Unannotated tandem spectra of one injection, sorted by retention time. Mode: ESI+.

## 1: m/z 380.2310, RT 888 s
- [105.070,22]
- [107.086,28]
- [115.074,19]
- [117.072,20]
- [119.084,26]
- [129.094,22]
- [131.086,74]
- [133.102,27]
- [143.080,18]
- [145.102,53]
- [147.114,21]
- [157.100,22]
- [159.114,18]
- [171.107,22]
- [173.130,100]
- [177.097,22]
- [183.117,19]
- [185.131,30]
- [197.128,17]
- [199.148,44]
- [211.149,19]
- [217.140,17]
- [219.139,41]
- [227.144,20]
- [239.176,55]
- [245.152,43]
- [257.186,56]
- [267.172,67]
- [268.177,16]
- [285.183,65]
- [295.177,18]
- [299.201,48]
- [313.186,18]
- [317.210,51]
- [318.214,15]
- [345.202,31]

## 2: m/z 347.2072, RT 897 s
- [81.070,9]
- [93.069,7]
- [95.088,9]
- [105.069,46]
- [109.099,10]
- [119.050,8]
- [119.081,17]
- [121.062,9]
- [123.079,6]
- [123.114,11]
- [131.085,100]
- [132.088,8]
- [133.097,9]
- [135.123,6]
- [143.089,5]
- [145.100,13]
- [147.090,6]
- [149.134,24]
- [151.112,47]
- [157.096,5]
- [159.113,7]
- [163.108,5]
- [171.116,16]
- [173.096,6]
- [177.135,5]
- [195.132,7]
- [211.145,5]
- [212.151,6]
- [251.181,18]
- [269.193,45]
- [270.189,7]
- [271.181,6]
- [273.170,6]
- [279.185,9]
- [280.172,9]
- [297.186,14]

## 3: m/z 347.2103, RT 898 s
- [81.070,12]
- [93.072,10]
- [95.087,10]
- [105.069,39]
- [107.083,17]
- [119.043,14]
- [119.090,10]
- [121.064,7]
- [122.067,7]
- [123.116,10]
- [131.085,100]
- [132.088,10]
- [143.089,7]
- [145.100,28]
- [147.079,8]
- [149.132,21]
- [151.111,33]
- [157.098,8]
- [159.117,15]
- [171.113,14]
- [177.121,8]
- [183.131,10]
- [187.135,7]
- [187.162,11]
- [195.115,7]
- [195.154,6]
- [201.086,8]
- [209.130,10]
- [211.147,7]
- [251.178,12]
- [261.150,7]
- [269.187,57]
- [270.189,15]
- [279.168,15]
- [280.182,7]
- [297.175,10]

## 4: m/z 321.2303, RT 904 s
- [67.051,7]
- [69.069,14]
- [81.070,10]
- [85.062,4]
- [91.055,5]
- [93.069,6]
- [95.085,13]
- [99.079,6]
- [105.067,16]
- [107.084,18]
- [109.100,10]
- [119.087,26]
- [120.087,6]
- [121.102,16]
- [131.083,16]
- [133.100,100]
- [134.103,4]
- [135.119,10]
- [145.101,34]
- [146.102,6]
- [147.115,26]
- [149.134,6]
- [159.115,19]
- [173.129,17]
- [175.147,10]
- [177.172,4]
- [187.146,10]
- [189.164,5]
- [191.106,5]
- [197.124,5]
- [201.166,12]
- [215.188,4]
- [229.197,4]
- [257.224,19]
- [275.235,24]
- [276.243,4]

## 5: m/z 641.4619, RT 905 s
- [257.225,5]
- [257.257,4]
- [275.236,29]
- [276.240,5]
- [285.219,2]
- [303.232,100]
- [304.232,22]
- [305.247,3]
- [321.244,22]
- [321.310,4]
- [322.246,6]
- [605.462,3]

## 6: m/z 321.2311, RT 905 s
- [69.069,13]
- [81.068,17]
- [83.084,5]
- [85.062,10]
- [91.052,6]
- [93.070,11]
- [95.085,33]
- [105.069,22]
- [107.086,11]
- [109.100,9]
- [117.071,5]
- [119.085,29]
- [121.099,14]
- [131.085,24]
- [133.102,100]
- [134.104,11]
- [135.116,7]
- [145.102,43]
- [146.104,7]
- [147.116,33]
- [149.133,6]
- [159.117,19]
- [161.135,7]
- [173.133,18]
- [175.146,13]
- [177.164,11]
- [187.143,15]
- [201.163,9]
- [203.181,5]
- [229.187,6]
- [247.163,5]
- [257.225,20]
- [258.227,5]
- [275.236,39]
- [276.240,9]
- [303.230,6]

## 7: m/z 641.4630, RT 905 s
- [257.227,3]
- [275.236,32]
- [276.243,6]
- [285.221,3]
- [303.231,100]
- [304.237,20]
- [305.232,3]
- [321.242,22]
- [322.244,6]
- [605.443,2]

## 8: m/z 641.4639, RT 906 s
- [257.227,4]
- [275.236,29]
- [276.242,7]
- [285.218,3]
- [303.231,100]
- [304.235,22]
- [321.242,23]
- [322.247,4]
- [605.460,2]

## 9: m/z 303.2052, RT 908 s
- [69.069,22]
- [79.054,6]
- [81.069,18]
- [85.067,8]
- [91.055,16]
- [93.069,9]
- [94.072,5]
- [95.087,16]
- [105.068,36]
- [106.076,5]
- [107.085,15]
- [109.102,6]
- [119.083,33]
- [121.069,5]
- [121.100,17]
- [123.128,10]
- [131.085,20]
- [133.101,100]
- [134.103,17]
- [135.115,11]
- [145.100,45]
- [146.102,5]
- [147.081,38]
- [147.115,46]
- [149.132,9]
- [159.117,17]
- [173.130,11]
- [187.141,6]
- [187.170,6]
- [197.133,5]
- [201.160,10]
- [211.154,5]
- [215.174,10]
- [257.223,12]
- [258.229,5]
- [285.223,5]

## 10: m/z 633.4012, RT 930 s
- [123.122,6]
- [149.127,9]
- [175.148,26]
- [176.151,7]
- [209.126,5]
- [253.200,8]
- [271.207,25]
- [272.210,10]
- [299.199,100]
- [300.199,15]
- [317.210,34]
- [318.216,6]
- [367.213,6]

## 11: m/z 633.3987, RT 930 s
- [161.136,3]
- [173.129,4]
- [175.145,23]
- [185.123,4]
- [219.140,7]
- [235.172,3]
- [243.225,4]
- [244.204,4]
- [244.245,4]
- [245.137,3]
- [253.191,8]
- [271.211,14]
- [299.197,100]
- [299.306,3]
- [300.207,13]
- [301.206,3]
- [317.210,43]
- [318.212,4]
- [466.236,3]

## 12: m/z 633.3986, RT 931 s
- [81.069,3]
- [99.038,2]
- [105.065,3]
- [107.084,3]
- [119.087,2]
- [123.112,2]
- [133.100,3]
- [145.106,5]
- [157.102,3]
- [159.115,3]
- [173.142,2]
- [175.148,21]
- [197.171,3]
- [211.160,3]
- [213.165,6]
- [220.160,2]
- [243.206,4]
- [253.189,7]
- [271.203,20]
- [272.233,4]
- [281.185,2]
- [283.178,2]
- [299.198,100]
- [300.204,18]
- [301.235,4]
- [317.209,42]
- [318.215,10]
- [333.180,2]
- [393.266,2]
- [461.002,2]

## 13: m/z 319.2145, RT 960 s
- [67.052,3]
- [91.056,5]
- [105.068,5]
- [121.065,100]
- [122.068,6]
- [123.121,3]
- [129.090,3]
- [135.083,5]
- [137.063,4]
- [145.058,3]
- [147.082,12]
- [159.076,3]
- [161.095,11]
- [175.108,4]

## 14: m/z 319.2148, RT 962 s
- [77.034,3]
- [91.057,2]
- [109.102,6]
- [120.111,2]
- [121.064,100]
- [122.067,10]
- [131.094,2]
- [135.081,2]
- [145.071,2]
- [147.081,12]
- [148.086,3]
- [149.099,2]
- [161.100,11]
- [173.108,2]
- [175.111,5]
- [179.133,3]
- [187.114,3]
- [229.144,2]
- [287.193,3]

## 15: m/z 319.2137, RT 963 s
- [81.076,4]
- [91.054,3]
- [95.084,3]
- [109.104,4]
- [121.064,100]
- [122.068,13]
- [135.082,3]
- [147.078,17]
- [147.117,3]
- [149.128,4]
- [161.094,13]
- [162.097,2]
- [175.114,5]
- [269.180,2]

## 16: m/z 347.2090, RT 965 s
- [67.071,7]
- [79.051,9]
- [81.071,12]
- [105.072,43]
- [107.083,12]
- [109.098,11]
- [117.073,10]
- [119.047,9]
- [119.086,22]
- [121.064,11]
- [121.103,7]
- [123.115,28]
- [131.085,100]
- [132.092,8]
- [133.097,19]
- [135.114,6]
- [143.091,7]
- [145.106,14]
- [147.074,9]
- [149.133,14]
- [151.113,53]
- [155.104,6]
- [159.115,8]
- [161.138,8]
- [171.116,21]
- [173.130,12]
- [187.127,11]
- [187.163,6]
- [189.160,9]
- [196.109,6]
- [199.153,6]
- [201.093,14]
- [209.138,7]
- [269.189,38]
- [270.199,12]
- [297.182,11]

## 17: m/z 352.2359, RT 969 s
- [67.076,5]
- [69.069,5]
- [70.069,7]
- [95.086,6]
- [97.102,23]
- [105.069,5]
- [111.122,11]
- [119.086,50]
- [125.097,9]
- [125.149,5]
- [131.086,24]
- [133.102,16]
- [139.110,9]
- [145.103,6]
- [146.104,6]
- [147.127,6]
- [157.124,10]
- [163.146,7]
- [173.124,6]
- [174.147,7]
- [175.117,7]
- [183.118,6]
- [199.142,8]
- [201.164,14]
- [207.144,5]
- [223.138,5]
- [229.194,14]
- [239.183,20]
- [240.169,8]
- [257.190,21]
- [258.198,6]
- [274.180,6]
- [275.200,23]
- [289.215,100]
- [290.223,19]
- [317.207,9]

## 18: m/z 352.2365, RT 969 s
- [81.070,9]
- [97.101,9]
- [105.072,9]
- [107.090,4]
- [117.068,4]
- [119.086,43]
- [125.092,5]
- [131.086,16]
- [132.090,6]
- [133.100,18]
- [133.136,4]
- [139.122,4]
- [145.107,7]
- [147.121,4]
- [157.121,6]
- [159.113,13]
- [171.138,4]
- [173.133,6]
- [173.166,4]
- [183.122,6]
- [195.133,5]
- [197.122,4]
- [199.146,4]
- [201.165,7]
- [207.172,4]
- [229.162,6]
- [239.182,20]
- [240.180,5]
- [257.185,20]
- [258.191,4]
- [259.239,4]
- [275.202,19]
- [276.200,7]
- [289.215,100]
- [290.223,24]
- [317.206,7]

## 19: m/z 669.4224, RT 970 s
- [97.098,7]
- [258.200,7]
- [267.147,6]
- [289.213,28]
- [317.209,93]
- [318.215,17]
- [319.208,6]
- [320.172,6]
- [329.254,7]
- [331.209,6]
- [335.218,100]
- [336.230,22]
- [413.316,7]
- [454.792,5]
- [555.395,7]
- [582.467,6]
- [615.331,5]
- [632.368,6]

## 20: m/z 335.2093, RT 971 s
- [81.070,9]
- [91.054,20]
- [93.070,8]
- [95.086,6]
- [97.100,30]
- [105.067,16]
- [111.117,8]
- [117.073,7]
- [119.086,100]
- [120.089,7]
- [121.101,10]
- [125.098,9]
- [131.084,52]
- [133.102,32]
- [139.109,15]
- [145.103,17]
- [147.118,12]
- [157.099,8]
- [159.114,14]
- [161.130,10]
- [163.112,6]
- [173.132,13]
- [183.119,12]
- [187.144,6]
- [199.149,7]
- [201.165,24]
- [202.167,8]
- [215.137,7]
- [229.192,10]
- [239.177,25]
- [257.187,31]
- [258.193,8]
- [275.198,28]
- [289.215,63]
- [290.218,12]
- [291.220,6]

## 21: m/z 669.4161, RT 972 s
- [99.040,6]
- [119.089,8]
- [165.130,6]
- [289.215,31]
- [292.237,8]
- [303.196,8]
- [305.215,7]
- [307.151,6]
- [315.197,6]
- [317.207,76]
- [318.210,20]
- [319.220,5]
- [335.223,100]
- [336.221,19]
- [337.232,6]
- [550.292,6]

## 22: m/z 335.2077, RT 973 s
- [69.069,11]
- [91.055,15]
- [93.068,8]
- [97.101,45]
- [105.070,10]
- [107.086,11]
- [109.105,10]
- [111.118,9]
- [117.072,7]
- [119.084,100]
- [120.089,14]
- [121.099,10]
- [125.094,18]
- [131.085,37]
- [132.086,6]
- [133.102,29]
- [135.114,10]
- [139.112,6]
- [145.100,28]
- [147.120,10]
- [149.125,9]
- [157.114,7]
- [159.114,29]
- [161.130,11]
- [163.113,6]
- [173.134,8]
- [175.114,6]
- [199.149,6]
- [201.160,18]
- [229.193,14]
- [239.177,27]
- [240.177,7]
- [257.188,25]
- [275.198,23]
- [289.213,59]
- [290.216,17]

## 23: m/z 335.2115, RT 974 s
- [69.067,13]
- [81.072,14]
- [91.055,37]
- [95.086,11]
- [97.101,50]
- [98.110,8]
- [105.070,9]
- [111.116,13]
- [117.065,8]
- [119.085,100]
- [120.097,12]
- [121.102,17]
- [125.098,10]
- [129.088,9]
- [131.084,39]
- [133.100,46]
- [139.114,12]
- [145.100,25]
- [147.119,20]
- [159.117,27]
- [161.132,18]
- [173.131,21]
- [175.109,8]
- [177.124,7]
- [183.116,15]
- [187.143,9]
- [201.166,27]
- [202.165,8]
- [229.191,11]
- [239.179,24]
- [257.185,41]
- [275.204,21]
- [276.200,9]
- [282.187,7]
- [289.213,69]
- [290.216,13]

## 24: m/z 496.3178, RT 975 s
- [86.096,6]
- [99.044,5]
- [104.107,42]
- [105.131,6]
- [184.072,100]
- [185.077,6]
- [355.168,5]
- [478.333,9]
- [479.312,7]

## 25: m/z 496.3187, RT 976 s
- [86.096,9]
- [104.109,48]
- [105.116,10]
- [184.073,100]
- [185.080,8]
- [197.171,6]
- [318.203,5]
- [404.247,5]
- [478.314,7]

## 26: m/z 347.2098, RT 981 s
- [81.069,42]
- [93.073,21]
- [95.048,33]
- [95.085,71]
- [105.070,91]
- [107.085,28]
- [109.100,43]
- [119.085,42]
- [121.099,26]
- [123.116,19]
- [131.084,52]
- [133.102,50]
- [135.116,24]
- [145.099,68]
- [147.115,63]
- [157.097,20]
- [159.114,81]
- [161.132,26]
- [171.116,31]
- [173.135,28]
- [175.144,33]
- [187.147,34]
- [205.128,19]
- [209.133,20]
- [213.164,100]
- [214.163,21]
- [231.137,23]
- [241.191,74]
- [242.194,20]
- [251.187,20]
- [259.176,19]
- [269.188,68]
- [270.188,23]
- [287.196,30]
- [297.183,34]
- [301.218,45]

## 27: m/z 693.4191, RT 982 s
- [95.063,4]
- [131.083,6]
- [159.114,17]
- [175.145,6]
- [213.164,6]
- [219.134,5]
- [241.192,7]
- [242.192,4]
- [243.207,3]
- [259.172,9]
- [269.192,19]
- [270.197,7]
- [287.199,16]
- [288.199,8]
- [297.186,16]
- [298.184,7]
- [301.216,71]
- [302.227,10]
- [303.232,7]
- [304.242,6]
- [315.193,94]
- [316.198,18]
- [317.213,4]
- [329.210,72]
- [330.222,23]
- [333.204,27]
- [334.207,6]
- [347.218,100]
- [348.227,38]
- [349.232,4]
- [361.080,4]
- [486.007,4]
- [572.418,4]
- [645.379,4]
- [677.381,4]

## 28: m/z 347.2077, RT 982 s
- [67.053,21]
- [81.071,47]
- [93.071,31]
- [95.049,25]
- [95.085,100]
- [105.069,45]
- [107.086,49]
- [109.101,47]
- [119.086,62]
- [121.098,33]
- [123.116,21]
- [131.087,34]
- [133.101,51]
- [135.115,30]
- [143.086,24]
- [145.100,52]
- [147.115,56]
- [149.132,21]
- [157.104,44]
- [159.117,89]
- [160.117,22]
- [161.132,29]
- [171.118,22]
- [173.130,31]
- [175.147,44]
- [187.148,43]
- [199.151,23]
- [213.161,98]
- [241.192,100]
- [251.181,27]
- [259.174,21]
- [269.187,73]
- [287.200,41]
- [297.184,59]
- [301.215,32]
- [315.193,19]

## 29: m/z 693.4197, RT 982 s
- [81.066,2]
- [131.088,4]
- [159.121,3]
- [175.086,3]
- [175.146,12]
- [191.115,3]
- [213.163,5]
- [219.132,7]
- [241.191,4]
- [269.190,11]
- [270.190,4]
- [283.184,2]
- [287.201,12]
- [288.205,5]
- [297.182,15]
- [297.238,4]
- [298.182,8]
- [301.215,43]
- [301.318,3]
- [302.229,6]
- [303.227,14]
- [315.194,63]
- [316.199,12]
- [317.202,3]
- [329.212,74]
- [330.215,15]
- [333.201,20]
- [345.197,3]
- [347.219,100]
- [348.220,23]
- [349.230,5]
- [361.085,4]
- [464.489,2]
- [607.372,3]
- [659.384,3]
- [677.399,3]

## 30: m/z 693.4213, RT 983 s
- [142.120,3]
- [159.115,9]
- [171.123,3]
- [175.147,5]
- [201.150,3]
- [213.166,4]
- [219.136,10]
- [241.193,7]
- [251.180,3]
- [259.173,4]
- [269.186,12]
- [270.189,5]
- [271.207,4]
- [287.199,25]
- [288.201,6]
- [297.177,12]
- [297.211,8]
- [298.180,5]
- [301.215,51]
- [302.219,6]
- [303.229,8]
- [304.237,3]
- [313.186,3]
- [315.195,62]
- [316.198,16]
- [317.197,4]
- [329.211,67]
- [330.211,17]
- [333.203,17]
- [334.211,6]
- [345.193,3]
- [347.220,100]
- [348.223,28]
- [349.224,4]
- [363.221,3]
- [645.392,3]

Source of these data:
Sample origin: Eremophila simulans
Instrument: micrOTOF-Q II
Preparation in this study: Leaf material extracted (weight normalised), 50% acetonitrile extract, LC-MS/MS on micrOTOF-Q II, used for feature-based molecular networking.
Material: leaf extract
Setting: eremean
Phylogenetic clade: h12
Project: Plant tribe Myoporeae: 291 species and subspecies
